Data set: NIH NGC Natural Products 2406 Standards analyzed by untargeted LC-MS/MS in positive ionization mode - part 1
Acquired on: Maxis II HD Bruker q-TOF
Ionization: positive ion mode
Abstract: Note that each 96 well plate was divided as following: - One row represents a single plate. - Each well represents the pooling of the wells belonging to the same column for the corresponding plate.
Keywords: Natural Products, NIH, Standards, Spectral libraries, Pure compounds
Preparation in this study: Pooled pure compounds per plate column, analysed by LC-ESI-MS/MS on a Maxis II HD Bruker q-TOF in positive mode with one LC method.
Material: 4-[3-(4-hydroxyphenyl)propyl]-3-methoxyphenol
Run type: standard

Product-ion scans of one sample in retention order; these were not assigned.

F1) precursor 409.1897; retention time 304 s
86.099 4
88.018 4
89.040 5
116.054 45
117.056 13
118.068 3
128.147 11
129.148 3
172.115 82
173.115 3
187.940 5
204.087 100
205.087 4
228.050 7

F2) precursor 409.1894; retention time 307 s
72.074 8
81.068 9
114.038 10
116.052 46
117.058 16
118.067 5
128.148 10
163.043 6
172.116 100
204.090 41
235.098 5
311.308 7
378.244 5
399.163 7

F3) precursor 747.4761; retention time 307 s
237.110 8
431.168 4
455.269 3
469.288 7
565.209 3
665.400 6
671.450 19
672.457 4
684.423 3
703.470 4
715.441 100
716.338 3
716.444 35
717.433 8

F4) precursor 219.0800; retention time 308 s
72.970 13
104.050 50
105.054 65
133.053 68
141.046 14
159.057 14
160.041 40
161.049 100
162.052 20
170.049 13
171.022 13
176.031 30
187.048 55
188.057 25

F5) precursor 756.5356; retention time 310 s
107.086 27
125.097 48
149.098 35
153.091 35
171.103 27
247.168 21
265.178 35
461.329 29
639.422 23
657.435 96
658.440 33
675.447 100
676.449 30
707.468 18

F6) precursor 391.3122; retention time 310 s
77.008 23
78.960 18
79.021 100
96.100 18
96.997 12
97.049 33
105.070 15
111.065 13
117.074 20
149.025 17
202.009 14
236.254 16
280.086 13
312.323 18

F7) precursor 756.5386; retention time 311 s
125.099 52
135.081 42
149.098 63
153.090 50
167.104 35
171.103 44
247.168 26
331.226 36
349.235 30
461.328 34
657.432 90
658.439 32
675.451 100
676.446 43

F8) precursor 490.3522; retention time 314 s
147.114 7
173.034 6
249.067 64
250.071 4
305.127 74
306.132 17
361.191 100
362.196 21
417.255 87
418.261 14
473.316 70
474.326 19

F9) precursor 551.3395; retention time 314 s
147.115 6
173.037 5
249.064 61
250.063 5
297.127 5
305.130 61
361.193 100
362.198 15
392.976 6
417.257 79
418.259 18
433.494 4
473.321 49
474.323 18

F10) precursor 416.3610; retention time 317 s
79.022 100
83.086 12
97.102 9
111.083 6
114.093 20
135.114 11
139.115 14
149.132 15
303.303 7
304.304 9
321.312 14
322.320 8
338.339 68
339.353 7

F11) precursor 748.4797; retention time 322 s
237.108 43
475.303 13
501.317 44
502.316 22
671.459 17
685.466 23
697.419 31
698.441 13
703.475 75
704.471 42
715.435 28
729.446 100
730.455 79
731.460 21

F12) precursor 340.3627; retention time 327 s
71.041 40
88.079 100
141.130 97
144.080 17
167.040 44
173.084 75
177.156 24
186.092 15
215.081 15
255.289 24
310.347 21

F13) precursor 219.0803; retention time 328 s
91.051 8
104.052 25
105.058 36
114.035 13
123.061 7
132.044 10
133.052 44
160.040 21
161.047 100
162.051 7
176.032 14
187.027 7
187.049 40
188.058 83

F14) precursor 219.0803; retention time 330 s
104.052 15
105.034 10
105.060 25
132.049 8
133.053 25
134.058 8
160.043 10
161.046 100
162.034 5
162.051 8
169.045 13
176.033 9
187.048 47
188.056 49

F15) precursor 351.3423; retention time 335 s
72.047 13
78.012 19
79.023 13
99.055 100
101.132 33
155.893 18
183.210 18
191.910 12
280.297 10
294.075 16
296.326 48
306.855 13
310.039 18
324.324 16

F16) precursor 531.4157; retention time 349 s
71.074 9
73.029 12
78.011 8
105.002 100
159.010 7
169.180 6
177.023 14
222.911 9
251.128 5
259.235 6
345.210 12
346.212 7
464.119 10
486.314 5

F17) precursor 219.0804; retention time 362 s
78.049 7
104.052 27
105.057 39
117.061 8
132.043 8
133.053 57
134.056 17
160.043 35
161.048 100
170.047 11
176.034 46
187.051 77
188.059 33
219.078 18

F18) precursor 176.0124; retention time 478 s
76.999 8
77.989 5
86.005 33
86.995 13
88.000 5
95.010 100
96.001 17
104.015 38
105.016 6
107.002 4
116.007 42
125.013 10
146.009 19

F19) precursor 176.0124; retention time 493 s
77.001 6
85.871 3
85.983 4
86.004 29
86.992 4
94.989 5
95.010 100
95.999 10
104.016 20
105.017 6
107.000 9
116.007 27
125.011 9
146.007 18

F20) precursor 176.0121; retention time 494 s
77.000 7
85.960 3
86.005 30
86.993 14
95.011 100
95.998 8
97.006 7
104.015 45
116.005 24
125.013 21
137.005 6
146.010 8

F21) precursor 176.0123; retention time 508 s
86.002 9
86.109 7
86.993 7
95.010 100
96.002 15
104.016 41
107.001 3
108.009 3
116.006 20
117.001 3
125.012 12
